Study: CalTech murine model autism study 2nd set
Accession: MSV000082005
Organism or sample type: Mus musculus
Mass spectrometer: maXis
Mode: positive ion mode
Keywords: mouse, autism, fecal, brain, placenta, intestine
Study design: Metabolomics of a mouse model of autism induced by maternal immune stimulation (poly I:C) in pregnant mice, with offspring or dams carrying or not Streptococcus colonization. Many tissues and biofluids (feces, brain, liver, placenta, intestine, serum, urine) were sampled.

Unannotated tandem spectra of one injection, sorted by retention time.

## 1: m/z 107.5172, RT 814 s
84.0147 6
86.0051 30
87.0037 5
93.0205 100
95.0108 14
95.0377 9
96.0081 5
102.0272 4
104.0384 5

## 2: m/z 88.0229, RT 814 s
77.9989 18
82.9965 17
86.0073 100

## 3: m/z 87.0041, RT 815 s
84.0153 100
87.0051 57

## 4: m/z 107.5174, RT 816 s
75.9412 7
77.0049 12
80.9924 12
82.9803 9
84.0160 24
86.0055 41
86.9718 10
87.0019 12
90.9036 6
93.0198 100
95.0126 48
97.0913 10
97.9473 9
98.0133 11
100.0189 16
105.0106 16
105.0306 29

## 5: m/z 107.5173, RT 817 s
75.0102 19
78.9301 7
84.0150 8
86.0068 32
87.0022 8
88.9074 5
93.0209 100
95.0108 34
95.0310 11
97.9509 6
100.9431 8

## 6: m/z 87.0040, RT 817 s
84.0128 55
87.0053 100

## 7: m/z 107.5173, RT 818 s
77.9989 16
84.0162 75
86.0061 60
86.9715 12
87.0041 44
90.9460 14
93.0181 100
94.0196 12
95.0089 32
98.0134 26
102.0249 16
104.0190 21

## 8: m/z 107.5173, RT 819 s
75.0091 8
84.0144 12
86.0067 47
87.0039 39
88.0231 10
93.0062 17
93.0204 100
95.0154 7
102.0253 8
105.0301 7

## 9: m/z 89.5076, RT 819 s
77.9990 7
86.0072 4
87.0040 100

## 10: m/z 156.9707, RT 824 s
88.9698 11
102.9485 10
112.0287 42
112.9731 9
113.9621 18
114.9707 100
115.9663 17
116.9124 11
116.9640 13
121.0374 11
128.9483 24
129.9473 12
131.0051 14
131.9745 13
133.9722 12
135.9471 39
137.0089 10
139.9631 9
146.9629 52
150.9677 16
150.9826 12
153.9576 36

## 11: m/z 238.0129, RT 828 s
95.0893 15
129.9951 14
145.0247 18
146.9570 16
154.9837 18
163.9388 14
164.9836 100
169.9338 17
175.9820 15
177.0098 21
177.9910 39
180.0392 23
190.9985 20
192.9993 17
194.9379 20
195.0159 43
201.0051 15
207.9952 21
213.8854 16
213.9206 23
227.0255 15
233.9193 20

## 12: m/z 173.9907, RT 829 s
90.9049 19
104.0095 15
113.9468 13
115.0364 28
122.0234 15
131.9298 57
131.9703 11
132.0031 20
133.9287 23
145.9741 11
146.9951 14
148.9757 38
149.9411 100
150.0157 71
150.9695 17
151.9377 39
153.9611 27
156.9482 12
157.0085 15
158.0002 12
162.9725 11
169.9521 23

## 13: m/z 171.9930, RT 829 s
74.9725 13
84.9589 12
88.0068 11
107.9496 10
117.9472 11
125.9619 18
130.0112 24
130.9668 31
131.9296 22
132.0064 18
146.0289 10
148.0171 36
148.9771 89
149.9409 34
150.0138 100
150.9670 12
154.9743 13
155.9600 12
157.9897 11
162.0142 24
165.9959 18
167.9561 23

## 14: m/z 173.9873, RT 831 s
84.9576 16
125.9865 10
130.9641 9
131.9305 32
131.9863 12
132.0050 22
133.9121 7
136.9857 12
140.9710 8
142.9677 13
143.9765 7
148.9738 20
149.9421 54
150.0151 100
150.9405 27
154.9678 6
156.9763 9
162.9356 15
162.9917 12
164.0845 15
167.9533 7
171.0455 12

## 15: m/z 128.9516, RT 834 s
84.9571 12
89.9403 16
92.8999 19
101.0574 29
104.0277 36
114.9695 74
115.9408 22
117.0061 53
119.0111 34
123.9661 22
128.9510 100

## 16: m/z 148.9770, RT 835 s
102.9771 26
103.9533 24
105.0330 27
113.9604 28
122.9622 46
126.9692 26
129.9809 35
130.0845 100
130.9652 27
131.0044 31
131.0209 34
131.0903 28
131.9740 66
132.0024 31
132.1013 28
132.9914 32
135.0395 43
138.0076 49
140.9499 50
141.9586 35
144.9819 31
148.9765 23

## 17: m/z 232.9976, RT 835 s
114.9674 7
116.9608 8
117.9688 6
128.1482 5
145.9696 15
146.9709 23
148.9867 10
164.9870 60
174.9959 7
178.9617 13
180.9877 8
182.9545 6
190.9590 9
190.9806 6
191.9729 34
192.9804 100
193.9818 6
209.9817 25
211.8585 7
214.9854 6
223.9638 7
227.9858 7

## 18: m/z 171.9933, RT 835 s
78.9955 9
84.9589 9
85.9446 10
98.9991 6
113.9640 11
117.9470 8
121.9613 8
124.9675 9
125.1011 9
129.0654 9
130.8687 7
130.9640 7
131.9734 7
132.0042 16
136.9496 6
147.9431 7
148.0192 26
148.9797 100
150.0138 73
161.9426 6
163.0104 11
167.9567 19

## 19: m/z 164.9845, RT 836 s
84.9596 14
89.9407 10
90.9471 6
102.9692 7
113.9610 6
116.9648 10
118.9413 9
120.0808 19
125.9843 27
128.0422 13
135.9463 7
135.9709 10
136.9551 18
142.9686 22
143.9986 22
146.0831 7
146.9718 12
157.9923 10
159.9724 10
162.0080 18
162.9873 12
164.9839 100

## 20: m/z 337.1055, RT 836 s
164.9862 23
167.0236 14
190.8740 14
219.9636 14
226.8975 15
230.9228 14
233.0434 19
233.8869 24
244.8806 15
248.8486 21
263.0073 60
280.9842 13
281.0139 17
281.2635 17
285.9029 14
293.0790 12
294.0092 15
305.9045 14
310.9083 17
314.1399 13
335.1917 13
337.1062 100

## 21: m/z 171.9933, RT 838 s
78.9985 9
84.9586 14
88.9851 13
90.8988 10
112.0278 8
115.0374 7
116.9616 8
126.0040 10
129.9790 12
130.9715 14
131.9282 26
132.0046 24
144.9815 12
148.0166 23
148.9773 100
149.9429 14
150.0153 62
150.0737 12
154.9394 9
157.9771 9
162.0085 7
167.9500 14

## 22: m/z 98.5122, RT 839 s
77.9985 3
86.0103 5
87.0046 82
90.9473 17
96.0094 100
96.1065 4
97.0097 4

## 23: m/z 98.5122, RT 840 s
77.9937 3
86.0066 7
87.0037 87
88.0074 5
88.0206 3
90.9251 4
90.9479 14
95.0121 10
96.0096 100

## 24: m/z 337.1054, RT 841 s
131.0076 9
173.8682 7
193.9305 6
194.8551 10
200.7942 7
206.9000 9
208.8734 9
228.1842 6
238.8886 7
243.8024 9
263.0057 16
263.8663 8
263.9430 9
265.2460 7
285.0603 8
287.9088 7
291.8486 8
291.9464 7
292.8620 7
313.0221 7
314.8672 7
337.1052 100

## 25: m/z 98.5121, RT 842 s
77.9989 21
86.0046 3
87.0045 100
90.0078 4
95.0102 6
96.0092 80
97.0088 4

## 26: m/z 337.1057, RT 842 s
97.0837 9
159.0084 15
168.0310 13
177.0109 10
186.9262 10
187.0276 10
192.8877 10
215.8574 11
224.8854 15
236.0234 10
242.9635 11
244.8618 12
244.9546 10
257.9166 11
261.8980 11
263.0005 10
269.8545 10
270.9511 11
278.8904 19
289.3378 11
292.8794 13
337.1064 100

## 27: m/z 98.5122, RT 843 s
77.9982 4
86.0078 5
87.0036 77
87.0350 5
87.0670 3
90.9476 7
95.0126 5
96.0098 100
97.0118 4

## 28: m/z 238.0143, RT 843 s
131.0060 10
133.9636 9
163.9761 8
164.9844 100
165.9901 16
172.9811 9
175.9854 9
177.0074 12
177.9906 22
183.0088 13
183.9139 13
186.9344 9
195.0096 11
207.0003 9
208.9982 9
209.9937 8
213.9208 25
214.9225 8
226.8976 12
227.9320 10
231.9383 23
232.9789 9

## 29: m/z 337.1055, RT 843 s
135.0708 7
137.0463 6
151.0076 6
169.0132 7
186.8785 6
209.9527 8
231.9456 11
231.9696 7
233.0132 6
239.8819 8
242.9609 6
251.8847 7
252.9157 8
255.8852 6
262.9508 6
263.0147 12
293.0333 6
300.0952 7
307.9507 6
314.0513 7
335.1729 7
337.1033 100

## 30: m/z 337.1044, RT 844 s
130.9987 9
149.0120 12
150.9755 10
151.0681 10
160.9525 12
166.9961 13
175.9308 10
180.8925 9
187.0248 16
239.0213 11
243.8578 9
247.9855 9
253.8420 10
267.0090 10
271.9901 11
276.9200 13
287.9539 10
308.0188 9
314.8889 9
326.9866 9
335.1331 9
337.1062 100

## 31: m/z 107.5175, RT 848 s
84.0128 45
86.0089 18
87.0061 11
93.0194 100
99.0128 8
102.0256 21
104.0160 22
105.0306 22

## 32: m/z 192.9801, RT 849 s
108.9600 7
110.0056 6
116.9628 14
134.9760 15
141.9739 7
145.9663 15
146.9725 6
148.9880 27
151.0641 5
151.9795 8
158.1139 5
160.9503 8
161.9608 5
162.9953 5
163.0448 6
163.9787 11
164.9847 89
165.9900 11
170.9430 7
174.9834 15
187.9912 7
192.9778 100

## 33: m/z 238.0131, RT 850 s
143.9979 13
145.9641 12
149.8054 14
163.8789 17
164.9839 100
165.9955 13
166.9884 33
172.9434 16
177.0057 16
177.9960 34
181.9883 22
188.9846 13
191.0106 21
195.0133 12
207.0006 14
213.8709 31
214.0056 12
216.9961 12
218.9935 12
221.0017 21
231.9529 17
238.0134 18

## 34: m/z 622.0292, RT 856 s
228.9165 1
243.9348 2
244.9265 2
245.9351 4
254.9261 2
289.9410 2
290.9287 1
292.9212 1
311.9411 2
331.9566 3
352.9447 2
373.9714 2
413.9776 5
415.9719 2
455.9936 2
475.9956 4
477.9888 2
526.5085 2
540.0100 12
558.0154 3
559.0184 1
622.0280 100

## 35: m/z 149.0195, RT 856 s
75.0222 44
87.0449 37
90.9014 43
98.9732 27
128.0154 32
128.9857 17
130.9962 35
132.9604 38
140.9534 100
146.0312 49

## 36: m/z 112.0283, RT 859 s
74.9750 16
79.0208 11
83.0483 12
84.9376 8
88.0036 5
88.0221 10
88.9875 6
90.0154 13
90.9493 7
93.0190 36
97.0133 30
98.0074 10
99.0207 22
110.0100 10
112.0297 100

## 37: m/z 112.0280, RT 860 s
74.9951 8
84.0137 5
88.0066 18
88.9661 3
89.0030 5
93.0208 21
99.0003 6
99.0215 14
102.0291 8
106.0143 5
107.0139 7
108.0247 7
110.0149 5
112.0287 100

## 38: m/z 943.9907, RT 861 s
115.0404 9
177.0181 14
345.8943 11
415.9188 9
508.2273 13
526.4122 12
547.4402 16
561.7111 8
571.1863 15
636.6974 8
671.7351 9
688.5026 8
692.0016 11
695.7501 12
712.3709 9
748.1910 11
760.0743 17
775.2559 8
777.4854 8
816.8062 8
820.2400 9
943.9909 100

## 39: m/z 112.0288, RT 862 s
79.0153 5
84.0163 28
88.9513 5
93.0208 22
97.0090 16
97.0299 22
99.0188 7
100.0294 8
100.9420 5
101.0136 7
102.0251 12
103.0222 12
106.0609 9
107.0140 9
112.0283 100

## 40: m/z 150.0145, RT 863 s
88.0123 11
118.9826 14
122.0233 15
128.0161 29
128.9866 12
131.9992 28
132.1010 21
133.0075 13
146.0316 39
150.0154 100

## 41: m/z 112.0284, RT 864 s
75.0105 11
84.0136 19
90.0159 15
90.9465 24
93.0188 98
97.0094 8
97.0268 13
99.0221 20
100.0089 10
102.0253 10
106.0035 8
106.0151 13
106.0316 9
108.9984 4
109.0371 10
110.0176 9
112.0286 100

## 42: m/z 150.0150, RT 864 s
106.0932 19
114.0881 11
121.9889 10
128.0201 12
128.9823 19
132.0039 20
132.0981 17
139.9816 11
150.0151 100

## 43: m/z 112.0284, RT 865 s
74.9762 9
75.0763 17
79.0182 10
88.0232 23
90.0155 9
92.9863 8
93.0186 48
97.0098 20
97.9907 5
98.9810 12
99.0200 60
102.0240 12
107.0150 11
112.0290 100

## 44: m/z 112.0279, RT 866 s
87.1142 6
93.0196 28
97.0294 8
99.0206 13
100.9191 4
102.0281 11
109.0201 5
110.0123 5
112.0293 100

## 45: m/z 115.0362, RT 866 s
74.9344 8
87.0028 7
90.9478 36
108.9521 7
113.0134 5
115.0370 100

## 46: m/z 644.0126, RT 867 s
237.0372 6
290.3203 6
338.3400 8
376.7733 7
377.3869 6
381.7398 11
394.3455 6
396.8105 8
420.8398 7
438.8106 7
455.4026 8
488.8893 10
494.8429 9
503.8927 8
516.4457 9
519.9973 8
532.3293 8
543.9452 10
546.2742 10
552.8141 8
569.0176 8
644.0126 100

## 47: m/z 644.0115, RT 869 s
149.0111 10
305.3634 15
373.7377 13
380.8723 10
388.9054 9
398.8108 11
412.3126 16
424.8893 10
446.8302 10
448.6540 9
455.3472 13
484.8629 9
503.2992 12
507.3533 13
518.3055 12
520.2919 10
527.4930 11
545.3562 12
548.7394 12
564.8082 12
592.7719 11
644.0080 100

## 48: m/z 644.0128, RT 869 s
169.0219 12
299.8591 11
327.9108 18
385.8394 13
392.9390 9
405.2773 10
407.8884 11
433.3570 11
454.2154 14
457.2981 18
460.8326 9
493.8641 17
497.8727 12
498.8375 15
499.8746 11
507.5069 11
515.8680 10
535.8420 10
550.2001 18
559.8846 13
600.1712 13
644.0132 100

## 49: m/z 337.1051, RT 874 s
149.0105 7
165.9905 7
169.0148 7
182.0390 7
188.9238 7
190.0016 7
201.9658 12
206.8674 8
206.9338 7
214.9866 8
220.9521 9
234.9539 10
238.0168 13
239.0028 7
240.9491 9
249.9691 8
255.9905 11
278.8853 8
290.0109 13
313.2166 6
335.3322 6
337.1056 100

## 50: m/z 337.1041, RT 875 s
126.0598 13
130.9988 10
142.9677 11
149.0062 11
173.8919 10
188.9184 7
214.9325 8
233.0449 11
234.0126 8
242.0142 8
244.9855 8
247.0464 14
252.9726 10
261.9148 13
262.9990 10
282.8893 10
296.8930 8
316.9384 16
317.0598 8
327.3943 8
335.2490 9
337.1051 100

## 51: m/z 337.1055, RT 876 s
127.0149 14
131.0024 15
149.0156 11
153.0205 12
163.0036 17
176.8937 12
178.9908 14
220.9830 12
236.0004 9
244.9461 11
253.9272 9
256.8707 17
263.0040 16
275.8326 12
277.1555 18
277.8900 20
280.9836 10
307.9283 9
308.8009 11
310.1895 9
335.1538 19
337.1023 100

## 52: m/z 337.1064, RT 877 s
107.0872 5
124.9921 5
131.0066 9
160.9556 11
183.9544 7
193.0562 8
242.8611 6
244.8866 6
263.0008 8
268.8922 9
269.8348 8
272.9373 7
280.9880 8
283.1089 5
289.8988 10
291.9692 5
301.0211 5
304.9631 7
310.9300 8
326.9589 9
329.2128 8
337.1045 100

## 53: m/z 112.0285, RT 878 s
84.0119 6
90.0144 6
93.0196 36
97.0195 5
98.9941 5
99.0215 11
100.9429 5
106.0132 12
109.0181 5
112.0292 100

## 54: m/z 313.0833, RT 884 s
90.9474 10
149.0141 18
149.0566 20
152.0217 7
177.0568 10
191.0231 10
193.0317 9
197.9987 9
200.9559 9
203.9458 9
218.9662 10
221.0384 11
237.9867 8
239.0458 100
240.0511 8
242.0338 12
245.0322 8
248.9822 13
266.9039 8
269.0043 8
311.0061 10
311.1294 13

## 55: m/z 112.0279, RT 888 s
75.0418 12
84.0123 9
93.0202 51
94.8681 14
96.9967 18
99.0204 21
102.0229 15
102.1124 6
112.0281 100

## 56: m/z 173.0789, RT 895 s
84.9595 14
89.9538 7
112.0239 13
115.0398 5
125.9829 14
130.9613 13
132.0041 9
132.0217 9
133.9650 13
150.0172 65
167.0119 9
173.0775 100

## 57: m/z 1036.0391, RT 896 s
115.0345 27
526.4973 16
531.7505 9
581.5940 7
635.2908 8
646.7328 9
710.8002 11
770.1907 10
779.1631 14
782.8177 14
805.6678 9
822.1706 19
839.8099 10
852.7297 8
912.1614 17
912.8830 8
922.0162 16
924.0201 6
929.8771 9
943.9860 100
944.9934 22
946.0981 9

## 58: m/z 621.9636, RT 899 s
212.9164 40
245.9350 94
247.9437 33
254.9256 46
263.9485 30
265.9480 31
267.9449 38
269.9351 51
274.9314 38
287.9490 53
288.9337 28
289.9437 66
291.9198 33
329.9576 28
331.9565 100
333.9476 35
351.9571 35
352.9417 31
411.9877 31
413.9779 44
455.9861 63
540.0016 36
